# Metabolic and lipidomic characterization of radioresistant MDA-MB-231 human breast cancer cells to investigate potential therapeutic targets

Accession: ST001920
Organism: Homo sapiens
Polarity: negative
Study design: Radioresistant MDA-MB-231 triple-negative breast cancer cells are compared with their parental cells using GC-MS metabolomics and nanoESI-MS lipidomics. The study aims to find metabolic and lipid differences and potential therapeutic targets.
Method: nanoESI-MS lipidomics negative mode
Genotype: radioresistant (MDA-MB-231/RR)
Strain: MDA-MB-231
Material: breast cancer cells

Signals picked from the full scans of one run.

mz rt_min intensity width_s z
656.6 0.67 1.9e3 1 -
845.4 0.67 1.9e3 2 -
765.3 0.67 1.8e3 2 -
782.7 0.67 1.8e3 2 -
910.6 0.67 1.6e3 1 -
1025.8 0.67 1.4e3 1 -
830.7 0.67 1.4e3 1 -
836.5 0.67 3.5e3 9 1
749.6 0.67 3.5e3 6 1
751.6 0.67 3.2e3 9 -
719.8 0.67 3.0e3 2 -
1064.6 0.67 2.9e3 14 -
1065.2 0.67 2.7e3 7 -
1013.5 0.67 2.5e3 6 -
554.1 0.67 2.3e3 4 -
1078.5 0.67 2.2e3 5 -
1030.9 0.67 2.2e3 3 -
1097.2 0.67 2.1e3 2 -
768.5 0.67 2.1e3 2 -
813.4 0.67 1.9e3 4 -
1045.5 0.67 1.7e3 1 -
985.5 0.67 1.4e3 2 -
757.8 0.67 3.7e3 6 -
632.4 0.67 3.7e3 8 -
784.6 0.67 3.7e3 4 -
744.6 0.67 3.5e3 4 1
640.0 0.67 3.4e3 7 -
763.5 0.67 2.9e3 3 -
792.5 0.67 2.8e3 5 1
1056.9 0.67 2.5e3 3 -
845.5 0.67 2.2e3 5 -
1047.0 0.67 1.9e3 2 -
778.8 0.67 1.8e3 2 -
1046.2 0.67 1.8e3 2 -
872.8 0.67 1.7e3 2 -
574.1 0.67 1.7e3 2 -
868.5 0.67 1.7e3 2 -
1071.4 0.67 1.6e3 1 -
632.0 0.68 3.7e3 5 -
558.0 0.68 3.3e3 3 -
